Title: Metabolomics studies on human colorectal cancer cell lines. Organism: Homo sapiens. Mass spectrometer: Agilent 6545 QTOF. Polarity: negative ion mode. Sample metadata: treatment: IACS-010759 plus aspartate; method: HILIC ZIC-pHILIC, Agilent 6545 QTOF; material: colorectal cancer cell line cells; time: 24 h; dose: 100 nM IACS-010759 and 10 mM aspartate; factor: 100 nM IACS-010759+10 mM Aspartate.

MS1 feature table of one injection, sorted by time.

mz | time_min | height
199.955 | 23.46 | 2.2e3
238.998 | 23.48 | 1.9e3
258.940 | 23.49 | 5.3e3
293.890 | 23.49 | 3.8e3
259.920 | 23.49 | 1.9e3
411.088 | 23.50 | 2.0e3
139.014 | 23.50 | 1.9e3
293.911 | 23.50 | 1.9e3
310.902 | 23.51 | 8.8e3
234.940 | 23.51 | 3.6e3
228.932 | 23.51 | 2.7e3
353.079 | 23.51 | 2.3e3
370.868 | 23.52 | 2.6e3
234.923 | 23.53 | 6.7e3
603.988 | 23.53 | 2.7e3
164.999 | 23.54 | 2.1e3
137.951 | 23.55 | 2.2e3
302.928 | 23.57 | 2.9e3
274.900 | 23.58 | 2.5e3
313.951 | 23.59 | 3.5e3
336.919 | 23.60 | 2.4e3
245.918 | 23.60 | 2.2e3
259.925 | 23.60 | 2.0e3
289.950 | 23.61 | 1.9e3
115.921 | 23.62 | 5.6e3
137.936 | 23.66 | 3.6e3
259.922 | 23.68 | 2.0e3
274.901 | 23.71 | 3.3e3
165.000 | 23.71 | 1.9e3
280.985 | 23.72 | 3.2e3
189.033 | 23.72 | 1.8e3
293.912 | 23.74 | 1.9e3
177.912 | 23.77 | 2.5e3
416.090 | 23.77 | 2.4e3
352.859 | 23.78 | 3.3e3
603.987 | 23.78 | 2.3e3
210.990 | 23.79 | 2.1e3
581.957 | 23.79 | 1.9e3
313.951 | 23.81 | 3.7e3
100.934 | 23.83 | 4.1e3
418.098 | 23.83 | 2.3e3
174.971 | 23.84 | 6.3e3
275.882 | 23.84 | 1.8e3
78.978 | 23.86 | 2.8e3
406.925 | 23.86 | 2.6e3
214.914 | 23.87 | 3.4e3
352.862 | 23.87 | 3.1e3
139.014 | 23.87 | 1.9e3
351.882 | 23.88 | 1.9e3
239.158 | 23.89 | 2.6e3
257.926 | 23.92 | 2.9e3
165.000 | 23.93 | 2.2e3
178.893 | 23.94 | 3.0e3
156.959 | 23.96 | 3.5e3
275.882 | 23.96 | 1.8e3
178.910 | 23.98 | 2.8e3
156.945 | 23.99 | 5.0e3
603.987 | 24.01 | 2.1e3
120.053 | 24.02 | 4.7e3
259.921 | 24.02 | 2.2e3
336.920 | 24.05 | 2.4e3
273.903 | 24.06 | 7.9e3
96.989 | 24.06 | 3.7e3
159.908 | 24.07 | 4.4e3
192.927 | 24.10 | 8.7e3
117.942 | 24.10 | 6.5e3
156.959 | 24.11 | 3.4e3
118.929 | 24.12 | 4.2e3
1037.928 | 24.12 | 3.8e3
114.948 | 24.12 | 3.4e3
270.908 | 24.12 | 2.6e3
242.980 | 24.13 | 2.5e3
428.837 | 24.16 | 3.0e3
326.030 | 24.16 | 2.5e3
114.934 | 24.17 | 7.3e3
164.984 | 24.17 | 4.7e3
197.907 | 24.20 | 2.8e3
234.942 | 24.20 | 2.5e3
1116.906 | 24.20 | 2.3e3
120.053 | 24.21 | 4.0e3
178.894 | 24.21 | 3.5e3
178.910 | 24.21 | 2.9e3
469.943 | 24.21 | 2.4e3
330.978 | 24.21 | 1.9e3
177.896 | 24.23 | 7.3e3
350.881 | 24.25 | 5.8e3
1115.905 | 24.28 | 5.8e3
159.892 | 24.29 | 8.0e3
351.860 | 24.29 | 3.5e3
351.883 | 24.29 | 2.3e3
294.898 | 24.29 | 2.2e3
165.000 | 24.30 | 2.0e3
270.889 | 24.31 | 4.4e3
97.932 | 24.31 | 2.1e3
336.898 | 24.32 | 4.6e3
174.901 | 24.34 | 3.2e3
197.922 | 24.36 | 1.8e3
418.099 | 24.38 | 2.1e3
435.106 | 24.39 | 2.8e3
302.929 | 24.39 | 2.6e3
